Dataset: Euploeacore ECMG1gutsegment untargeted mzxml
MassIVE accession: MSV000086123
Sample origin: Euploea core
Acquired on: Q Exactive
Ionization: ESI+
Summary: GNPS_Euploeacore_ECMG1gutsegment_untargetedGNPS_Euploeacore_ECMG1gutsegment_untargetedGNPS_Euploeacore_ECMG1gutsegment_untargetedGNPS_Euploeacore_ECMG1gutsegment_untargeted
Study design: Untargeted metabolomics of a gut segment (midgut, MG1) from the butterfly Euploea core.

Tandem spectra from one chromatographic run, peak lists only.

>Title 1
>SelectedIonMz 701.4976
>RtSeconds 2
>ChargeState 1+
- [72.912,5]
- [72.914,5]
- [76.110,5]
- [87.045,5]
- [121.025,5]
- [166.894,5]
- [185.819,5]
- [215.938,41]
- [215.944,36]
- [407.345,14]
- [472.677,5]
- [517.237,5]
- [649.460,6]
- [701.493,100]

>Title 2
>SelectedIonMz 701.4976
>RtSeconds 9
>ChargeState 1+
- [67.100,4]
- [211.260,4]
- [211.997,4]
- [215.939,39]
- [215.945,29]
- [239.199,5]
- [378.748,4]
- [407.328,4]
- [407.351,7]
- [407.365,5]
- [407.379,9]
- [432.285,4]
- [666.503,4]
- [701.493,100]

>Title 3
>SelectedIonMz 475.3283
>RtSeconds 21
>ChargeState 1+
- [64.926,1]
- [64.942,2]
- [96.871,1]
- [100.944,1]
- [106.978,1]
- [151.889,1]
- [153.070,1]
- [168.813,1]
- [330.764,1]
- [341.198,2]
- [344.931,1]
- [406.477,2]
- [406.491,3]
- [475.325,100]

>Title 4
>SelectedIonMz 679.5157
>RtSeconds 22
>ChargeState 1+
- [76.006,7]
- [209.164,8]
- [217.821,34]
- [217.828,30]
- [229.176,8]
- [232.011,7]
- [264.709,7]
- [264.745,9]
- [406.671,9]
- [406.686,7]
- [406.719,14]
- [447.263,7]
- [661.500,21]
- [679.511,100]

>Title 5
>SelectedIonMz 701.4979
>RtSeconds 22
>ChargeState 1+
- [143.896,4]
- [147.175,3]
- [172.804,4]
- [285.703,4]
- [304.365,5]
- [339.906,4]
- [363.929,4]
- [377.275,3]
- [406.274,5]
- [406.290,14]
- [558.918,4]
- [630.761,7]
- [679.184,10]
- [701.493,100]

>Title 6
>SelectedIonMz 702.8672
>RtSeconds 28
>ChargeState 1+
- [112.896,11]
- [114.893,4]
- [122.925,28]
- [124.923,7]
- [158.964,12]
- [190.912,5]
- [215.212,7]
- [226.951,100]
- [242.925,5]
- [248.870,4]
- [258.899,8]
- [260.897,4]
- [274.873,4]
- [362.926,8]

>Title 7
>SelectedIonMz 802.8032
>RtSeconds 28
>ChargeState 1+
- [112.896,75]
- [114.893,32]
- [122.925,89]
- [174.938,12]
- [190.912,18]
- [226.951,15]
- [234.894,12]
- [242.925,100]
- [248.870,18]
- [250.868,32]
- [258.899,74]
- [264.844,14]
- [266.842,16]
- [378.900,15]

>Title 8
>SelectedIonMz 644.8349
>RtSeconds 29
- [96.922,6]
- [104.107,15]
- [112.896,100]
- [114.893,28]
- [192.999,6]
- [207.014,13]
- [214.948,6]
- [221.018,7]
- [260.027,10]
- [276.001,30]
- [280.092,24]
- [291.975,16]
- [296.066,9]
- [451.044,8]

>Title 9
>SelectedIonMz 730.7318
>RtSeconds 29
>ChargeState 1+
- [104.107,61]
- [112.896,100]
- [114.893,29]
- [192.999,8]
- [207.014,12]
- [221.018,19]
- [236.992,21]
- [260.027,20]
- [276.001,22]
- [280.092,46]
- [291.975,18]
- [296.066,71]
- [467.017,8]
- [497.064,17]

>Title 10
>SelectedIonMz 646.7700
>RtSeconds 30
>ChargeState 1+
- [104.107,74]
- [112.896,13]
- [207.014,4]
- [221.018,28]
- [236.992,21]
- [260.027,6]
- [276.001,16]
- [280.092,100]
- [281.095,7]
- [291.975,9]
- [296.066,71]
- [297.069,9]
- [395.011,9]
- [529.068,5]

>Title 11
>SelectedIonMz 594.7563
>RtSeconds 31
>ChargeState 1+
- [104.107,27]
- [112.896,2]
- [221.018,18]
- [276.001,3]
- [280.092,100]
- [291.975,4]
- [296.066,8]
- [338.050,5]
- [537.195,3]
- [545.161,3]

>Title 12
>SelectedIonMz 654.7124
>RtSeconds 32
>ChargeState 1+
- [86.097,3]
- [104.107,50]
- [105.111,3]
- [112.896,3]
- [221.018,16]
- [236.992,8]
- [276.001,3]
- [280.092,100]
- [281.095,6]
- [296.066,32]
- [297.069,4]
- [298.063,4]
- [537.195,5]
- [597.150,3]

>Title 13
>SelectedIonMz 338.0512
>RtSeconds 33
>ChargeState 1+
- [86.097,2]
- [104.107,23]
- [221.018,38]
- [280.092,100]

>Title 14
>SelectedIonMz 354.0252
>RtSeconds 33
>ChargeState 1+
- [86.097,4]
- [104.107,59]
- [221.018,42]
- [236.992,25]
- [280.092,100]
- [296.066,77]

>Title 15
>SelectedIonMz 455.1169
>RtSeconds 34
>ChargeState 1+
- [104.107,16]
- [112.896,24]
- [164.930,3]
- [200.974,5]
- [214.948,5]
- [215.185,22]
- [221.018,9]
- [236.992,9]
- [280.092,25]
- [281.095,10]
- [296.066,23]
- [335.095,3]
- [395.011,10]
- [455.116,100]

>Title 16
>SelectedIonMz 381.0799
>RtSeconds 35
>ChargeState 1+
- [86.097,4]
- [104.107,51]
- [112.896,10]
- [164.930,6]
- [180.904,7]
- [198.974,7]
- [200.974,11]
- [218.140,4]
- [221.018,43]
- [236.992,25]
- [280.092,100]
- [288.994,5]
- [296.066,77]
- [381.079,43]

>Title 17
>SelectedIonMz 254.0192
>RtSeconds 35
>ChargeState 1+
- [80.948,12]
- [117.042,10]
- [142.948,10]
- [160.048,11]
- [178.059,14]
- [180.904,9]
- [192.074,32]
- [192.966,9]
- [193.022,13]
- [207.037,18]
- [210.977,64]
- [222.048,31]
- [236.064,24]
- [254.019,100]

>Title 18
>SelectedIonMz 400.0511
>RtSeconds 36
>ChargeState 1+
- [104.107,23]
- [221.018,37]
- [270.997,6]
- [280.092,100]
- [341.972,5]

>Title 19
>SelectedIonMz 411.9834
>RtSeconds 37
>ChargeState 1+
- [86.097,4]
- [104.107,73]
- [112.896,3]
- [180.904,10]
- [196.878,3]
- [216.005,13]
- [221.018,31]
- [230.922,3]
- [236.992,39]
- [276.001,16]
- [280.092,88]
- [291.974,11]
- [296.066,100]
- [411.989,3]

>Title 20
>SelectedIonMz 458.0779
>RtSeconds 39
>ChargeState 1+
- [104.107,49]
- [112.896,4]
- [198.974,5]
- [221.018,36]
- [260.027,3]
- [280.092,100]
- [288.058,5]
- [302.038,9]
- [420.035,5]
- [439.987,3]
- [458.077,4]

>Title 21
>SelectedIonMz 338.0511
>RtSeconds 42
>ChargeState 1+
- [86.097,2]
- [104.107,23]
- [175.119,3]
- [195.003,8]
- [217.064,2]
- [221.018,38]
- [249.017,3]
- [280.092,100]
- [321.156,2]

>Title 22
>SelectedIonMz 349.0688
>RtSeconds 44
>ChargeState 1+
- [97.029,3]
- [136.062,100]
- [137.059,30]
- [137.065,88]
- [349.074,10]

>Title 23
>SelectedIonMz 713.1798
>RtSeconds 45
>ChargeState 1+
- [104.107,6]
- [234.998,2]
- [280.092,3]
- [321.095,3]
- [366.116,100]
- [369.989,3]
- [370.040,4]
- [370.052,4]
- [388.050,14]
- [405.659,2]
- [405.674,2]
- [625.162,2]

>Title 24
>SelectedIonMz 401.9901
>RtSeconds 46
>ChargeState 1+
- [136.062,7]
- [155.010,6]
- [156.014,3]
- [216.088,6]
- [216.095,3]
- [248.924,3]
- [287.958,56]
- [305.968,9]
- [315.953,3]
- [322.023,2]
- [341.968,2]
- [358.166,3]
- [366.103,5]
- [401.989,100]

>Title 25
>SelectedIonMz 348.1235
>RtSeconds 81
- [72.081,2]
- [112.076,14]
- [118.086,3]
- [136.062,100]
- [140.070,20]
- [148.039,2]
- [185.055,5]
- [203.066,6]
- [231.061,5]
- [259.075,2]
- [348.122,3]

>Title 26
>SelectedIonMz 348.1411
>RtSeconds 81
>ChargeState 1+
- [72.081,3]
- [97.029,2]
- [112.076,16]
- [118.086,3]
- [136.062,100]
- [140.070,20]
- [148.039,2]
- [185.055,6]
- [203.066,6]
- [231.061,5]
- [259.074,2]

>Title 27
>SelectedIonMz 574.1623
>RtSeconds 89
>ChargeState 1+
- [97.029,6]
- [136.062,72]
- [159.028,10]
- [174.038,50]
- [291.070,15]
- [295.297,3]
- [304.377,3]
- [306.081,100]
- [348.070,13]
- [405.340,4]
- [405.486,4]
- [428.036,19]
- [499.744,4]
- [533.116,4]

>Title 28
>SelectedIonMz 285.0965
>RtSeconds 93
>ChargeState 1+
- [152.057,100]
- [153.054,31]
- [153.060,92]

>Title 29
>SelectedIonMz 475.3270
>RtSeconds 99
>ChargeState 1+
- [52.936,2]
- [53.001,2]
- [57.045,2]
- [86.063,2]
- [94.937,2]
- [106.973,2]
- [166.178,2]
- [325.820,2]
- [346.945,2]
- [405.102,2]
- [405.142,3]
- [405.157,5]
- [471.719,2]
- [475.325,100]

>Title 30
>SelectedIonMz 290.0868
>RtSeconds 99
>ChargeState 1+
- [159.028,100]
- [161.056,3]
- [191.102,3]
- [215.020,24]
- [215.027,7]
- [220.905,4]
- [235.871,2]
- [238.916,3]
- [248.900,14]
- [263.866,4]
- [266.911,14]
- [271.894,4]
- [273.890,3]
- [290.086,64]

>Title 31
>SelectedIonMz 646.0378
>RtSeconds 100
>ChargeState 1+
- [216.085,100]
- [241.820,8]
- [252.918,14]
- [263.167,7]
- [330.929,16]
- [348.940,8]
- [362.945,8]
- [405.417,10]
- [405.434,7]
- [405.470,9]
- [405.485,8]
- [442.955,15]
- [449.868,8]
- [460.967,36]

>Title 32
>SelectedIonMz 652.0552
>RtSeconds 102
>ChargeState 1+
- [142.948,12]
- [218.176,50]
- [222.914,12]
- [288.088,6]
- [350.996,13]
- [369.005,6]
- [406.689,8]
- [406.766,6]
- [445.124,6]
- [448.973,100]
- [523.220,5]
- [590.321,7]
- [594.393,6]
- [611.129,5]

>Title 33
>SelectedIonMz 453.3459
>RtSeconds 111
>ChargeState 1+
- [115.862,2]
- [122.139,2]
- [209.165,5]
- [210.149,5]
- [217.812,8]
- [217.819,17]
- [226.191,4]
- [335.244,3]
- [336.228,5]
- [406.864,3]
- [406.880,4]
- [406.899,4]
- [435.333,37]
- [453.343,100]

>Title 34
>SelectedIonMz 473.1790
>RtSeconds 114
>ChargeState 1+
- [85.029,5]
- [136.076,11]
- [165.055,23]
- [182.081,100]
- [248.092,6]
- [250.085,3]
- [251.852,3]
- [294.097,5]
- [311.124,34]
- [382.850,3]
- [406.002,4]
- [406.016,7]
- [406.033,6]
- [468.952,3]

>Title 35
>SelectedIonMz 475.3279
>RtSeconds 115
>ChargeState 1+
- [58.064,2]
- [64.992,2]
- [67.030,2]
- [70.001,2]
- [70.062,2]
- [192.119,2]
- [195.979,2]
- [200.865,2]
- [216.020,17]
- [216.026,13]
- [270.189,2]
- [306.125,2]
- [341.209,2]
- [475.325,100]

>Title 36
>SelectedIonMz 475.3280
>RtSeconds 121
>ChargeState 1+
- [68.955,1]
- [74.954,1]
- [87.020,1]
- [114.137,1]
- [122.909,2]
- [182.081,11]
- [183.084,4]
- [184.085,2]
- [254.920,1]
- [304.366,3]
- [311.123,3]
- [312.126,3]
- [313.129,3]
- [475.325,100]

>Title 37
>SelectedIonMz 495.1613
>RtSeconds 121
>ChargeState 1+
- [82.945,6]
- [217.820,23]
- [217.827,23]
- [243.885,5]
- [271.118,6]
- [271.163,6]
- [320.110,7]
- [321.094,8]
- [366.115,100]
- [405.925,13]
- [405.941,8]
- [474.915,5]
- [477.147,14]
- [495.158,17]

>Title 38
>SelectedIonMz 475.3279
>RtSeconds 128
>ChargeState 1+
- [165.054,2]
- [182.081,12]
- [183.085,6]
- [215.853,2]
- [253.863,2]
- [259.938,2]
- [311.123,4]
- [312.127,4]
- [313.130,2]
- [315.196,2]
- [407.279,2]
- [407.315,3]
- [407.346,6]
- [475.325,100]

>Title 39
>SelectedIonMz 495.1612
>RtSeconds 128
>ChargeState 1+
- [69.934,6]
- [69.946,7]
- [69.991,7]
- [72.954,6]
- [82.945,6]
- [172.947,6]
- [217.815,33]
- [217.821,25]
- [321.095,10]
- [366.115,100]
- [430.194,6]
- [452.782,6]
- [477.147,12]
- [495.158,14]

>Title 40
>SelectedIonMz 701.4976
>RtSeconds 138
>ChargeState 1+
- [84.027,5]
- [166.151,5]
- [192.873,5]
- [193.047,6]
- [248.304,5]
- [406.281,9]
- [406.296,13]
- [406.318,6]
- [475.170,6]
- [592.992,5]
- [621.499,5]
- [679.484,14]
- [695.357,5]
- [701.493,100]

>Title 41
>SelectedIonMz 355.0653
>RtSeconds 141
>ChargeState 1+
- [91.058,4]
- [175.000,3]
- [185.042,11]
- [193.011,11]
- [258.894,3]
- [285.010,3]
- [287.110,2]
- [313.847,6]
- [331.858,4]
- [337.053,100]
- [355.063,13]

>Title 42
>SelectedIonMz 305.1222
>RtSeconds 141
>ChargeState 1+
- [90.977,11]
- [176.066,5]
- [218.111,4]
- [235.870,2]
- [253.881,22]
- [263.905,23]
- [264.873,6]
- [276.896,2]
- [281.877,2]
- [281.915,8]
- [282.883,5]
- [286.921,5]
- [287.110,44]
- [305.121,100]

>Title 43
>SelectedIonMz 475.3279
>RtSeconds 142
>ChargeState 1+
- [69.965,2]
- [87.066,2]
- [128.984,2]
- [173.983,2]
- [195.200,2]
- [245.020,2]
- [256.033,2]
- [268.149,2]
- [289.154,2]
- [383.155,2]
- [407.335,2]
- [407.351,2]
- [407.368,5]
- [475.325,100]

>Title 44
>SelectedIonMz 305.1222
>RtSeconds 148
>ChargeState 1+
- [90.977,12]
- [176.066,8]
- [215.901,2]
- [217.816,5]
- [235.870,2]
- [253.880,23]
- [263.905,26]
- [264.873,6]
- [276.896,3]
- [281.915,9]
- [282.883,4]
- [286.921,6]
- [287.110,42]
- [305.120,100]

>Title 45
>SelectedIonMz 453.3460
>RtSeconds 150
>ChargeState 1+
- [62.010,2]
- [99.982,2]
- [209.165,6]
- [210.149,9]
- [217.814,12]
- [217.820,11]
- [226.191,3]
- [336.228,8]
- [338.882,3]
- [385.895,2]
- [405.765,4]
- [405.781,4]
- [435.333,38]
- [453.343,100]

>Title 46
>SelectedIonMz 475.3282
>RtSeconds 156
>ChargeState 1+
- [67.060,2]
- [76.900,2]
- [79.891,2]
- [91.081,2]
- [120.010,2]
- [124.052,2]
- [177.912,2]
- [205.088,2]
- [405.949,2]
- [405.962,3]
- [405.976,4]
- [405.997,3]
- [411.404,2]
- [475.325,100]

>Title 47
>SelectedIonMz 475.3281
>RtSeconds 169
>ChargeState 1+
- [65.057,2]
- [84.052,2]
- [84.060,2]
- [84.092,2]
- [190.052,2]
- [215.949,3]
- [347.751,2]
- [356.148,2]
- [405.841,4]
- [405.856,3]
- [405.881,2]
- [444.517,2]
- [457.970,2]
- [475.325,100]

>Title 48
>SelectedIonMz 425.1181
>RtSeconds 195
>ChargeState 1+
- [118.032,100]
- [120.048,7]
- [130.050,9]
- [150.004,29]
- [176.020,27]
- [177.033,44]
- [193.046,25]
- [231.043,61]
- [257.076,4]
- [271.176,6]
- [296.073,88]
- [304.366,4]
- [350.084,37]
- [425.115,4]

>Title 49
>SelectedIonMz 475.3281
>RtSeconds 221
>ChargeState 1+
- [65.080,2]
- [159.086,2]
- [188.122,2]
- [207.241,2]
- [231.043,4]
- [249.061,4]
- [251.126,2]
- [254.745,2]
- [353.121,2]
- [373.877,2]
- [406.074,3]
- [406.087,5]
- [406.108,3]
- [475.325,100]

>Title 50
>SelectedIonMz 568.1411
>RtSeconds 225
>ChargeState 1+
- [67.949,4]
- [76.961,4]
- [77.059,4]
- [80.948,5]
- [177.033,19]
- [207.936,5]
- [215.049,100]
- [231.043,11]
- [243.043,5]
- [321.917,5]
- [406.184,10]
- [406.199,8]
- [406.221,5]
- [507.236,5]

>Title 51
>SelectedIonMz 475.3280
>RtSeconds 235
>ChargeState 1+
- [99.059,2]
- [107.967,2]
- [156.105,2]
- [192.811,2]
- [231.043,13]
- [239.278,2]
- [273.007,2]
- [310.048,2]
- [326.665,2]
- [407.156,2]
- [407.170,2]
- [407.185,4]
- [422.257,2]
- [475.325,100]

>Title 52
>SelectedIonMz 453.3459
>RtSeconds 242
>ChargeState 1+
- [209.165,5]
- [210.149,7]
- [217.833,14]
- [217.840,6]
- [226.191,3]
- [267.701,2]
- [304.365,3]
- [326.279,3]
- [336.228,5]
- [338.882,3]
- [356.892,3]
- [406.775,5]
- [435.333,40]
- [453.343,100]

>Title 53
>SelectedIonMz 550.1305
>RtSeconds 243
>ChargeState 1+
- [92.035,5]
- [136.039,5]
- [177.033,43]
- [215.129,100]
- [231.043,33]
- [243.043,13]
- [245.059,10]
- [271.020,7]
- [288.064,9]
- [298.920,5]
- [341.253,4]
- [406.161,10]
- [406.177,8]
- [421.084,7]

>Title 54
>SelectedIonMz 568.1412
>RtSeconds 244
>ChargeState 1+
- [84.060,5]
- [136.039,8]
- [177.033,53]
- [215.050,15]
- [215.056,100]
- [231.043,21]
- [243.043,11]
- [245.060,6]
- [406.122,10]
- [406.139,9]
- [406.166,6]
- [406.428,6]
- [421.085,13]
- [475.094,7]

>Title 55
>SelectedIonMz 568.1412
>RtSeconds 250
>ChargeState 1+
- [76.871,6]
- [101.990,6]
- [177.033,31]
- [215.052,100]
- [215.059,35]
- [231.043,9]
- [235.983,6]
- [299.725,5]
- [406.286,11]
- [406.300,9]
- [406.323,8]
- [451.895,6]
- [487.172,7]
- [545.836,8]

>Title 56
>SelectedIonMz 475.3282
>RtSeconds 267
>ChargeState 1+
- [76.948,2]
- [101.074,2]
- [132.126,2]
- [161.924,2]
- [207.978,2]
- [231.043,2]
- [233.822,2]
- [274.863,2]
- [304.366,2]
- [325.390,2]
- [406.119,4]
- [406.136,2]
- [457.742,2]
- [475.325,100]

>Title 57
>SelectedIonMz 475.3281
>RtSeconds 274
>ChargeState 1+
- [62.898,2]
- [73.065,3]
- [75.061,3]
- [80.948,3]
- [152.859,3]
- [197.870,3]
- [215.954,12]
- [215.961,31]
- [252.236,3]
- [273.137,3]
- [407.141,4]
- [407.157,4]
- [426.759,3]
- [475.325,100]

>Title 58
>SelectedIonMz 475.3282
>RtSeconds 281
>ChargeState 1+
- [66.972,2]
- [126.075,2]
- [138.123,2]
- [185.996,2]
- [196.096,2]
- [240.854,2]
- [254.282,2]
- [406.209,5]
- [406.225,4]
- [407.979,2]
- [475.325,100]

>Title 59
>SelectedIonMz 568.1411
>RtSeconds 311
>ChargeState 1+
- [67.896,8]
- [136.039,7]
- [177.033,41]
- [215.060,100]
- [215.067,47]
- [231.043,13]
- [243.043,19]
- [253.058,7]
- [271.021,10]
- [306.075,9]
- [405.983,7]
- [405.997,12]
- [421.085,9]
- [475.095,7]

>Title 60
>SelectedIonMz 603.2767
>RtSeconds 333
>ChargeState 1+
- [76.950,19]
- [87.056,29]
- [132.077,49]
- [157.980,19]
- [226.082,26]
- [243.109,100]
- [358.136,20]
- [407.030,19]
- [407.084,28]
- [407.100,33]
- [433.320,20]
- [438.124,28]
- [462.668,20]
- [473.162,29]
